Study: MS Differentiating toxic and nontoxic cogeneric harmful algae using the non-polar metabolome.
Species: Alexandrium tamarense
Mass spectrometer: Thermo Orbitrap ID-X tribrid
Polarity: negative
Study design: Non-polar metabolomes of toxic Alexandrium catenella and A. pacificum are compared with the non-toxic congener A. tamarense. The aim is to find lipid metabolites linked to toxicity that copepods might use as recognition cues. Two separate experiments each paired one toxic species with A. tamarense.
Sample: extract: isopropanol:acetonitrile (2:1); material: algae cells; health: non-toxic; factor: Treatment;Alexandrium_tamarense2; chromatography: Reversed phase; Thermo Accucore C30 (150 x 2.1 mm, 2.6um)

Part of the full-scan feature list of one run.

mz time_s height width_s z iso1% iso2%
336.859 3 3.4e5 4 1 8 -
326.830 3 1.8e5 4 1 7 35
215.869 7 2.0e5 9 - - -
207.837 9 1.8e5 13 - - -
205.840 10 1.9e5 13 - - -
173.926 33 1.6e5 33 - - -
212.911 39 2.0e5 16 - - -
341.913 41 2.1e5 2 - - -
339.916 41 1.8e5 2 - - -
163.897 41 1.7e5 12 - - -
207.837 41 9.5e5 2 - - -
231.885 41 6.1e5 3 - - -
273.828 41 5.7e5 3 - - -
275.825 41 5.1e5 3 - - -
157.863 41 4.7e5 2 - - -
255.823 41 4.4e5 3 - - -
257.820 41 3.9e5 2 - - -
209.834 41 3.2e5 2 - - -
154.869 41 2.8e5 3 - - -
156.866 41 2.3e5 3 - - -
277.822 41 1.8e5 3 - - -
299.866 41 1.8e5 3 - - -
233.882 41 1.7e5 3 - - -
297.869 41 1.5e5 2 - - -
259.817 41 1.4e5 2 - - -
158.847 42 3.4e5 4 - - -
327.120 43 2.2e5 12 - - -
949.671 43 2.0e5 13 - - -
166.833 43 1.7e5 7 - - -
283.130 43 9.1e5 11 1 18 -
155.911 43 5.5e5 6 - - -
243.099 43 3.8e5 8 1 14 -
475.159 43 2.3e5 6 - - -
372.055 43 1.4e5 7 - - -
310.070 44 5.7e5 7 1 21 -
939.642 44 2.6e5 4 1 48 37
168.038 44 2.2e5 7 - - -
286.922 44 2.2e5 5 - - -
233.928 44 1.9e5 6 - - -
268.041 44 1.6e5 8 - - -
222.969 44 1.6e5 6 - - -
236.838 44 1.6e5 6 - - -
341.088 44 1.5e5 4 - - -
378.908 44 6.8e5 7 - - -
340.946 44 5.9e5 7 1 34 -
215.033 44 3.4e5 6 - - -
388.876 44 3.3e5 5 1 30 91
294.039 44 2.9e5 7 - - -
217.938 44 2.1e5 6 - - -
380.844 44 2.1e5 4 - - -
367.882 44 2.0e5 6 - - -
436.867 44 1.9e5 5 1 37 -
434.869 44 1.9e5 5 - - -
150.947 44 1.9e5 6 - - -
276.893 44 1.8e5 4 - - -
472.831 44 1.7e5 4 1 47 48
332.854 44 1.5e5 4 - - -
358.850 44 1.5e5 6 - - -
448.832 44 1.5e5 3 - - -
514.884 44 1.5e5 6 - - -
456.864 44 1.3e5 4 - - -
266.925 45 5.0e5 6 - - -
294.953 45 3.7e5 6 - - -
362.940 45 3.5e5 6 1 14 18
232.844 45 2.6e5 6 - - -
324.883 45 2.4e5 4 - - -
490.892 45 2.1e5 7 - - -
281.918 45 1.9e5 6 - - -
264.868 45 1.7e5 5 - - -
446.835 45 1.6e5 4 - - -
330.917 45 7.9e5 6 1 30 57
368.879 45 6.0e5 6 1 33 37
284.925 45 5.1e5 6 1 15 -
398.905 45 4.2e5 6 1 24 55
312.857 45 4.1e5 6 1 22 35
266.044 45 4.0e5 4 - - -
279.921 45 3.9e5 5 - - -
408.934 45 3.7e5 6 1 25 -
234.841 45 3.4e5 6 - - -
216.981 45 3.4e5 6 - - -
326.065 45 3.2e5 7 - - -
258.062 45 3.2e5 8 - - -
274.896 45 3.1e5 4 - - -
310.860 45 2.8e5 7 - - -
266.865 45 2.3e5 4 - - -
346.133 45 2.2e5 10 - - -
324.823 45 2.1e5 3 - - -
312.067 45 2.1e5 6 - - -
248.865 45 2.1e5 5 - - -
182.930 45 2.1e5 7 - - -
248.961 45 2.1e5 6 - - -
378.847 45 1.9e5 4 - - -
380.905 45 1.6e5 6 - - -
227.967 45 1.6e5 6 - - -
334.851 45 1.6e5 4 - - -
352.912 45 1.6e5 5 - - -
180.973 45 1.4e5 5 - - -
268.802 45 1.4e5 3 - - -
342.883 45 1.4e5 4 - - -
320.889 46 5.8e5 6 1 26 105
206.908 46 4.8e5 6 1 13 71
377.911 46 3.7e5 7 - - -
157.908 46 3.3e5 7 - - -
480.863 46 2.0e5 5 1 45 101
512.886 46 1.9e5 5 1 40 -
492.889 46 1.8e5 7 1 50 31
502.857 46 1.7e5 5 1 40 88
466.893 46 1.6e5 4 - - -
403.089 46 1.6e5 6 - - -
290.957 46 1.3e5 3 - - -
366.881 46 6.0e5 6 - - -
444.898 46 4.3e5 6 1 40 72
379.908 46 1.8e5 8 - - -
342.943 46 1.6e5 7 - - -
266.044 47 3.9e5 3 - - -
232.998 47 1.6e5 7 - - -
212.057 47 1.5e5 7 - - -
454.927 48 3.2e5 7 - - -
344.059 48 2.7e5 7 - - -
321.111 48 3.9e5 7 - - -
226.979 48 3.1e5 9 - - -
500.920 48 2.9e5 5 1 42 50
337.106 48 2.3e5 6 - - -
295.096 48 2.1e5 3 - - -
296.078 48 1.7e5 6 - - -
335.090 48 1.7e5 4 - - -
323.108 48 1.5e5 6 - - -
357.080 48 1.4e5 7 - - -
293.080 49 8.3e5 4 1 11 35
371.096 49 7.3e5 4 - - -
365.137 49 6.9e5 4 1 15 25
351.121 49 6.4e5 4 - - -
385.111 49 6.4e5 5 - - -
724.506 49 6.3e5 8 - - -
393.132 49 5.7e5 4 - - -
349.142 49 5.3e5 5 - - -
363.121 49 5.3e5 7 1 19 50
429.138 49 5.0e5 5 - - -
377.137 49 5.0e5 4 - - -
379.116 49 5.0e5 6 - - -
379.153 49 4.6e5 6 - - -
335.127 49 4.6e5 6 - - -
279.064 49 4.5e5 4 - - -
409.164 49 4.2e5 7 - - -
443.154 49 3.7e5 6 - - -
497.335 49 3.3e5 7 - - -
333.111 49 3.2e5 4 - - -
347.126 49 3.1e5 4 - - -
471.186 49 2.8e5 6 - - -
447.180 49 2.8e5 8 - - -
279.101 49 2.7e5 4 - - -
349.106 49 2.7e5 9 - - -
435.143 49 2.6e5 4 - - -
421.127 49 2.5e5 5 - - -
361.106 49 2.3e5 6 - - -
361.142 49 2.3e5 6 - - -
323.090 49 2.3e5 4 - - -
437.159 49 2.3e5 6 - - -
216.049 49 2.3e5 9 - - -
353.118 49 2.3e5 6 - - -
353.137 49 2.1e5 6 - - -
309.111 49 2.1e5 5 - - -
323.127 49 2.1e5 6 - - -
391.116 49 2.0e5 7 - - -
381.132 49 1.9e5 8 - - -
365.101 49 1.9e5 8 - - -
399.127 49 1.7e5 6 - - -
381.113 49 1.7e5 4 - - -
411.127 49 1.6e5 7 - - -
379.134 49 1.6e5 4 - - -
403.117 49 1.6e5 7 - - -
479.170 49 1.6e5 7 - - -
367.153 49 1.6e5 6 - - -
443.117 49 1.5e5 3 - - -
481.185 49 1.5e5 8 - - -
297.869 49 1.5e5 5 - - -
393.150 49 1.5e5 7 - - -
220.098 49 1.5e5 5 - - -
276.954 49 1.4e5 4 - - -
377.101 49 1.4e5 3 - - -
469.133 49 1.4e5 4 - - -
439.123 49 1.4e5 6 - - -
515.176 49 1.4e5 7 - - -
393.168 49 7.3e5 5 1 22 32
407.148 49 6.6e5 6 1 22 35
391.153 49 4.5e5 6 - - -
407.184 49 4.5e5 7 - - -
389.137 49 4.3e5 7 - - -
173.030 49 3.8e5 9 - - -
441.138 49 3.7e5 7 - - -
341.124 49 3.1e5 6 - - -
463.175 49 3.0e5 7 - - -
375.121 49 2.9e5 4 - - -
239.093 49 2.9e5 8 - - -
433.164 49 2.8e5 7 - - -
423.143 49 2.4e5 5 - - -
487.181 49 2.4e5 4 - - -
497.165 49 2.4e5 6 - - -
471.149 49 2.3e5 7 - - -
491.206 49 2.3e5 8 - - -
381.168 49 1.8e5 4 - - -
351.139 49 1.7e5 4 - - -
437.176 49 1.7e5 4 - - -
445.164 49 1.7e5 8 - - -
407.111 49 1.7e5 4 - - -
417.169 49 1.6e5 7 - - -
501.160 49 1.6e5 6 - - -
467.206 49 1.6e5 7 - - -
453.138 49 1.5e5 4 - - -
347.090 49 1.4e5 4 - - -
337.124 49 1.4e5 6 - - -
395.129 49 1.4e5 3 - - -
371.126 49 1.4e5 6 - - -
421.164 50 6.7e5 6 1 19 27
435.179 50 4.8e5 6 - - -
451.211 50 3.1e5 7 - - -
455.154 50 2.6e5 6 - - -
449.159 50 2.4e5 6 - - -
521.217 50 1.9e5 6 - - -
425.143 50 1.9e5 3 - - -
513.160 50 1.8e5 4 - - -
387.166 50 1.7e5 8 - - -
381.155 50 1.7e5 7 - - -
541.192 50 1.6e5 6 - - -
337.142 50 1.6e5 5 - - -
525.197 50 1.6e5 5 - - -
517.186 50 1.5e5 4 - - -
489.190 50 1.5e5 7 - - -
505.186 50 1.5e5 7 - - -
425.159 50 1.4e5 3 - - -
527.176 50 1.4e5 6 - - -
499.181 50 4.8e5 4 - - -
297.134 50 4.8e5 8 - - -
207.837 50 4.6e5 7 - - -
465.190 50 4.4e5 8 1 29 -
457.133 50 4.2e5 6 - - -
405.169 50 4.0e5 7 1 24 30
419.148 50 3.3e5 7 - - -
433.200 50 3.1e5 7 - - -
679.375 50 3.1e5 8 1 50 -
467.154 50 3.1e5 6 - - -
451.175 50 3.0e5 7 - - -
427.122 50 2.9e5 5 - - -
317.124 50 2.8e5 8 - - -
363.158 50 2.7e5 6 - - -
421.200 50 2.7e5 8 - - -
513.197 50 2.5e5 6 - - -
395.148 50 2.3e5 7 - - -
257.104 50 2.3e5 8 - - -
507.238 50 2.3e5 6 - - -
173.435 50 2.3e5 9 - - -
493.222 50 2.2e5 6 - - -
313.129 50 2.2e5 8 - - -
329.161 50 2.1e5 8 - - -
427.159 50 2.1e5 5 - - -
377.173 50 2.0e5 7 - - -
481.170 50 2.0e5 7 - - -
417.132 50 2.0e5 8 - - -
331.140 50 2.0e5 8 - - -
475.175 50 2.0e5 6 - - -
493.185 50 1.9e5 9 - - -
527.212 50 1.9e5 6 - - -
529.227 50 1.8e5 9 - - -
511.181 50 1.8e5 6 - - -
315.145 50 1.8e5 8 - - -
237.114 50 1.8e5 7 - - -
507.201 50 1.8e5 8 - - -
443.193 50 1.8e5 4 - - -
381.150 50 1.8e5 4 - - -
483.185 50 1.7e5 6 - - -
209.834 50 1.6e5 6 - - -
391.134 50 1.6e5 3 - - -
156.866 50 1.6e5 5 - - -
473.195 50 1.5e5 4 - - -
167.834 50 1.4e5 10 - - -
355.139 50 1.4e5 9 - - -
389.174 50 1.4e5 7 - - -
541.228 50 1.4e5 5 - - -
725.509 50 1.4e5 4 - - -
193.816 51 6.8e5 6 - - -
483.149 51 5.8e5 6 1 21 -
449.195 51 4.7e5 7 - - -
205.840 51 4.6e5 7 - - -
477.190 51 2.9e5 7 - - -
520.350 51 2.7e5 6 - - -
417.213 51 2.5e5 8 - - -
353.160 51 2.4e5 8 - - -
543.207 51 2.4e5 6 - - -
413.143 51 2.2e5 6 - - -
445.208 51 2.1e5 8 - - -
437.195 51 2.0e5 7 - - -
457.170 51 2.0e5 7 - - -
253.109 51 2.0e5 8 - - -
535.233 51 2.0e5 3 - - -
419.184 51 1.9e5 8 - - -
523.233 51 1.9e5 7 - - -
711.469 51 1.8e5 7 - - -
461.159 51 1.7e5 8 - - -
375.158 51 1.7e5 8 - - -
485.201 51 1.7e5 6 - - -
297.171 51 1.6e5 10 - - -
255.124 51 1.6e5 8 - - -
287.114 51 1.5e5 6 - - -
187.098 51 1.5e5 6 - - -
571.200 51 1.4e5 4 - - -
519.201 51 1.4e5 7 - - -
689.404 51 8.9e5 7 - - -
405.132 51 4.0e5 7 - - -
165.837 51 4.0e5 9 - - -
485.165 51 3.9e5 6 - - -
509.165 51 3.4e5 6 - - -
441.213 51 2.9e5 8 - - -
311.150 51 2.7e5 8 - - -
469.170 51 2.5e5 7 - - -
259.119 51 2.4e5 7 - - -
345.155 51 2.3e5 7 - - -
295.119 51 2.2e5 14 - - -
461.195 51 2.2e5 7 - - -
243.124 51 2.2e5 6 - - -
357.155 51 2.1e5 8 - - -
644.401 51 1.9e5 8 - - -
457.208 51 1.9e5 9 - - -
273.135 51 1.9e5 8 - - -
339.145 51 1.9e5 7 - - -
431.148 51 1.8e5 9 - - -
427.198 51 1.7e5 9 - - -
317.160 51 1.7e5 7 - - -
154.869 51 1.7e5 6 - - -
471.224 51 1.6e5 10 - - -
505.222 51 1.6e5 8 - - -
379.176 51 1.6e5 7 - - -
389.182 51 1.5e5 9 - - -
515.206 51 1.5e5 6 - - -
529.192 51 1.5e5 7 - - -
365.160 51 1.4e5 9 - - -
497.240 51 1.4e5 10 - - -
447.216 51 1.4e5 6 - - -
301.129 51 1.4e5 8 - - -
325.129 52 6.1e5 8 - - -
443.229 52 3.9e5 8 - - -
371.171 52 3.8e5 7 - - -
163.840 52 3.7e5 8 - - -
403.153 52 3.1e5 7 - - -
691.400 52 2.5e5 7 - - -
383.171 52 2.4e5 8 - - -
431.193 52 2.2e5 7 - - -
681.372 52 1.9e5 8 - - -
395.171 52 1.9e5 6 - - -
431.229 52 1.8e5 10 - - -
325.166 52 1.8e5 9 - - -
477.227 52 1.7e5 8 - - -
379.189 52 1.7e5 6 - - -
533.217 52 1.6e5 8 - - -
331.176 52 1.6e5 8 - - -
547.233 52 1.6e5 8 - - -
241.108 52 1.6e5 9 - - -
531.282 52 1.5e5 6 - - -
279.124 52 1.4e5 5 - - -
459.224 53 3.3e5 9 - - -
343.139 53 2.8e5 8 - - -
415.197 53 2.7e5 7 - - -
359.171 53 2.6e5 7 - - -
299.150 53 2.5e5 8 - - -
431.185 53 2.4e5 8 - - -
435.216 53 2.2e5 13 - - -
501.196 53 2.1e5 9 - - -
309.135 53 2.1e5 9 - - -
413.218 53 2.0e5 13 - - -
313.166 53 2.0e5 8 - - -
355.176 53 1.9e5 10 - - -
241.145 53 1.7e5 9 - - -
315.181 53 1.7e5 7 - - -
429.169 53 1.7e5 8 - - -
391.189 53 1.5e5 8 - - -
319.155 53 1.5e5 11 - - -
423.203 53 1.5e5 9 - - -
499.218 53 1.4e5 6 - - -
397.112 53 4.8e5 7 - - -
493.245 53 3.5e5 4 1 41 -
423.179 53 3.1e5 9 - - -
429.213 53 2.9e5 8 - - -
479.206 53 2.8e5 8 - - -
463.211 53 2.7e5 8 - - -
373.187 53 2.7e5 8 - - -
385.187 53 2.7e5 8 - - -
283.119 53 2.7e5 7 - - -
271.119 53 2.7e5 7 - - -
288.937 53 2.6e5 13 - - -
359.150 53 2.5e5 6 - - -
709.453 53 2.4e5 7 1 47 -
401.182 53 2.3e5 8 - - -
223.098 53 2.3e5 7 - - -
195.103 53 2.2e5 8 - - -
341.160 53 2.2e5 8 - - -
337.166 53 2.1e5 8 - - -
485.232 53 2.1e5 8 - - -
255.823 53 2.0e5 7 - - -
461.240 53 1.9e5 7 - - -
411.203 53 1.9e5 11 - - -
269.140 53 1.8e5 8 - - -
